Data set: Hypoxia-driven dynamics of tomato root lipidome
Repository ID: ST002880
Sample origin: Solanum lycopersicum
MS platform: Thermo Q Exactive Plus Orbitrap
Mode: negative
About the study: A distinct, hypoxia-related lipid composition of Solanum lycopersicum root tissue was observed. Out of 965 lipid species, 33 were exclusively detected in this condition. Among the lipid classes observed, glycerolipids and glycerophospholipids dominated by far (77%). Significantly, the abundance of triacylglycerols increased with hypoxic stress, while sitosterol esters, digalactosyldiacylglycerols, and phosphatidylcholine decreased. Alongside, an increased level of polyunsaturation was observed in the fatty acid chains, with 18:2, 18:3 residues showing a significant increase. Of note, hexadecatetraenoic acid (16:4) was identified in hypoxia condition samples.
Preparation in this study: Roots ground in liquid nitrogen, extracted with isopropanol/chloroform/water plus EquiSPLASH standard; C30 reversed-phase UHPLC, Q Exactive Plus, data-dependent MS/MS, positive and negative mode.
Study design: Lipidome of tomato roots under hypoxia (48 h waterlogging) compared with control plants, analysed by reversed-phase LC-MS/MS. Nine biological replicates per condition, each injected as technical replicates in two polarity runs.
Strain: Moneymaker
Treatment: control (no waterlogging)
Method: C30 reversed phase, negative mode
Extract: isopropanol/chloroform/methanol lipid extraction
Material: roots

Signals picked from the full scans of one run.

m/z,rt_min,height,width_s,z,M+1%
878.2164,11.23,1.8e5,8,-,-
974.4749,11.26,5.8e4,17,-,-
219.1751,11.28,3.2e5,6,-,-
841.5140,11.28,2.6e5,17,1,48
710.4770,11.31,1.1e5,20,-,-
112.9977,11.31,6.3e4,28,-,-
113.9876,11.32,2.7e5,9,-,-
973.4754,11.34,9.9e4,17,-,-
764.5246,11.34,7.8e4,5,-,-
111.0075,11.34,5.7e4,71,-,-
972.4763,11.36,4.7e4,15,-,-
814.5168,11.36,4.7e4,13,-,-
112.9976,11.37,6.0e4,4,-,-
877.2164,11.41,3.0e5,6,1,78
636.4253,11.41,7.1e4,14,1,44
887.5145,11.44,3.1e5,14,1,48
239.0596,11.44,8.2e4,6,-,-
933.5045,11.45,3.4e5,7,1,66
112.9452,11.51,1.5e5,22,-,-
789.5154,11.51,1.2e5,7,1,59
799.5336,11.51,6.6e4,7,-,-
144.8653,11.51,5.6e4,25,-,-
115.9150,11.54,1.0e5,7,-,-
739.4568,11.54,9.3e4,14,1,34
200.8583,11.57,4.6e5,11,-,-
199.8504,11.57,1.6e5,13,-,-
342.8552,11.57,1.3e5,13,-,-
198.8639,11.57,6.7e4,8,-,-
112.9899,11.57,6.4e4,24,-,-
334.8551,11.57,6.3e4,13,-,-
333.8561,11.57,5.8e4,10,-,-
908.4394,11.57,5.5e4,10,-,-
112.0027,11.57,5.1e4,57,-,-
274.8961,11.57,5.1e4,10,-,-
210.9160,11.57,4.9e4,18,-,-
173.0811,11.60,5.3e5,6,1,7
756.4827,11.60,4.6e5,10,1,49
117.0180,11.60,3.2e5,6,-,-
131.0338,11.60,2.8e5,17,-,-
259.9008,11.60,2.0e5,13,-,-
303.8987,11.60,1.5e5,13,1,26
226.9782,11.60,1.4e5,11,-,-
201.1127,11.60,1.4e5,6,-,-
782.4982,11.60,1.3e5,10,1,37
158.9813,11.60,1.2e5,24,-,-
201.8585,11.60,1.0e5,10,-,-
256.9063,11.60,9.8e4,11,-,-
792.5360,11.60,9.4e4,6,1,32
160.9345,11.60,8.7e4,13,-,-
213.1129,11.60,7.7e4,6,-,-
180.9727,11.60,7.0e4,17,-,-
788.5360,11.60,6.6e4,15,-,-
130.0497,11.60,6.2e4,18,-,-
215.1285,11.60,6.0e4,17,-,-
260.8993,11.60,5.7e4,10,-,-
765.4737,11.60,4.8e4,10,-,-
117.9178,11.62,4.5e5,21,-,-
130.9278,11.62,2.6e5,27,-,-
812.5456,11.62,2.2e5,17,1,53
112.9808,11.62,1.5e5,17,-,-
173.9254,11.62,1.2e5,62,-,-
213.9103,11.62,1.1e5,19,-,-
158.9688,11.62,1.1e5,11,-,-
115.9152,11.62,1.1e5,27,-,-
838.5241,11.62,1.0e5,11,1,35
336.8559,11.62,9.7e4,13,-,-
157.9000,11.62,7.2e4,26,-,-
407.1691,11.62,6.9e4,14,-,-
228.9056,11.62,6.2e4,18,-,-
330.8573,11.62,5.3e4,10,-,-
711.4807,11.62,4.8e4,15,-,-
551.1991,11.62,4.8e4,16,-,-
819.5008,11.65,2.8e5,8,1,50
643.1789,11.65,2.2e5,16,1,52
765.5162,11.65,1.3e5,8,1,32
740.5255,11.65,8.6e4,17,1,42
116.8859,11.65,5.5e4,30,-,-
371.2242,11.67,7.2e4,81,-,-
113.0235,11.70,1.8e5,8,-,-
369.3376,11.76,3.2e5,13,1,22
146.9225,11.76,3.0e5,20,-,-
791.5322,11.76,2.5e5,16,-,-
383.2595,11.78,2.9e5,41,-,-
698.4773,11.81,4.4e5,16,1,45
884.4228,11.81,7.4e4,16,-,-
112.9976,11.81,6.0e4,14,-,-
885.4223,11.83,1.3e5,14,1,62
721.4831,11.83,9.7e4,14,1,43
836.4180,11.83,9.5e4,14,1,47
731.4877,11.88,1.4e5,25,1,51
384.2630,11.88,8.2e4,40,-,-
774.5298,11.91,5.1e5,15,-,-
769.5032,11.91,4.8e5,9,1,45
113.0231,11.91,1.6e5,14,-,-
829.5130,11.91,1.1e5,8,1,61
176.9125,11.91,7.9e4,13,-,-
479.3743,11.91,5.9e4,12,-,-
159.0408,11.93,1.1e5,14,-,-
728.4877,11.93,8.6e4,8,1,46
843.4128,11.93,8.5e4,8,1,51
866.4291,11.93,7.9e4,8,1,46
116.9690,11.93,5.2e4,17,-,-
740.4874,11.96,4.2e5,13,1,53
158.9814,11.96,1.6e5,40,-,-
776.5363,11.96,1.2e5,19,-,-
144.9587,11.96,9.6e4,38,-,-
115.9249,11.96,5.2e4,54,-,-
130.9278,11.99,3.3e5,16,-,-
146.9216,11.99,2.7e5,31,-,-
128.9273,11.99,1.5e5,37,-,-
117.9178,12.01,4.5e5,16,-,-
100.9245,12.01,3.8e5,14,-,-
158.9675,12.01,1.8e5,28,-,-
115.9152,12.01,1.5e5,19,-,-
158.9653,12.01,6.0e4,46,-,-
112.9978,12.01,5.8e4,14,-,-
838.5610,12.04,5.4e5,13,1,42
131.9145,12.04,2.5e5,57,-,-
754.5032,12.04,2.1e5,14,1,53
102.9306,12.04,1.4e5,37,-,-
158.9102,12.04,1.4e5,11,-,-
115.8794,12.04,1.3e5,32,-,-
353.2126,12.04,7.7e4,65,-,-
880.4447,12.04,5.1e4,13,-,-
870.5260,12.07,2.1e5,16,1,54
775.5332,12.09,3.2e5,22,-,-
858.4681,12.09,3.1e5,16,1,55
160.9783,12.09,2.6e5,38,-,-
748.5144,12.09,2.5e5,18,1,42
815.4613,12.09,1.1e5,18,1,48
812.4626,12.09,7.5e4,16,1,43
832.4704,12.09,7.2e4,13,-,-
159.0386,12.12,1.3e5,33,-,-
483.1960,12.15,9.7e4,21,1,42
115.9148,12.15,8.3e4,16,-,-
783.6000,12.15,7.3e4,14,-,-
112.9451,12.17,1.3e5,29,-,-
115.9228,12.17,1.0e5,21,-,-
115.9405,12.17,7.5e4,35,-,-
144.9159,12.17,7.0e4,26,-,-
146.9380,12.17,6.4e4,37,-,-
144.9276,12.17,5.5e4,14,-,-
808.5121,12.17,4.9e4,23,-,-
147.9201,12.20,2.3e5,110,-,-
597.1889,12.20,1.9e5,32,1,42
117.9238,12.20,1.7e5,35,-,-
101.9227,12.20,1.3e5,38,-,-
437.2060,12.20,1.1e5,35,-,-
583.1369,12.20,8.5e4,18,1,27
728.4845,12.20,7.6e4,11,-,-
116.9310,12.20,5.8e4,6,-,-
724.4930,12.23,4.2e5,10,1,39
629.1269,12.23,7.6e4,18,1,58
113.0230,12.25,2.0e5,18,-,-
112.9884,12.25,1.6e5,59,-,-
115.9237,12.25,1.4e5,37,-,-
159.8929,12.25,1.2e5,21,-,-
795.5305,12.25,8.3e4,14,-,-
116.9314,12.25,8.2e4,29,-,-
261.9143,12.25,6.6e4,16,-,-
116.9687,12.25,6.3e4,16,-,-
144.9798,12.25,6.3e4,18,-,-
228.8535,12.25,5.3e4,13,-,-
132.9275,12.25,4.9e4,35,-,-
159.9818,12.25,4.8e4,15,-,-
100.9246,12.28,4.3e5,21,1,9
259.9008,12.28,3.6e5,14,-,-
226.9782,12.28,2.9e5,13,-,-
162.8925,12.28,1.9e5,21,-,-
342.8552,12.28,1.8e5,18,-,-
256.9064,12.28,1.8e5,14,-,-
213.9103,12.28,1.8e5,15,-,-
136.8905,12.28,1.7e5,34,-,-
341.8575,12.28,1.6e5,16,-,-
115.9158,12.28,1.2e5,6,-,-
115.8782,12.28,1.2e5,10,-,-
115.9592,12.28,1.1e5,21,-,-
551.1990,12.28,8.9e4,23,1,30
206.8828,12.28,8.3e4,18,-,-
257.9084,12.28,7.9e4,15,-,-
134.9265,12.28,7.6e4,38,-,-
340.8599,12.28,6.9e4,21,-,-
332.8555,12.28,6.5e4,15,-,-
161.8930,12.28,6.5e4,31,-,-
144.9780,12.28,6.4e4,19,-,-
214.9089,12.28,6.1e4,14,-,-
332.8268,12.28,5.9e4,13,-,-
784.5142,12.28,5.3e4,16,-,-
796.5131,12.31,3.7e5,13,1,52
199.8505,12.31,3.3e5,13,1,24
160.9174,12.31,2.2e5,35,-,-
101.9400,12.31,1.2e5,35,-,-
334.8549,12.31,1.2e5,13,-,-
114.9886,12.31,1.1e5,23,-,-
160.9901,12.31,1.1e5,35,-,-
210.9160,12.31,9.6e4,19,-,-
260.8991,12.31,9.5e4,13,-,-
180.9727,12.31,8.9e4,18,-,-
135.8937,12.31,7.9e4,34,-,-
152.0343,12.31,6.3e4,65,-,-
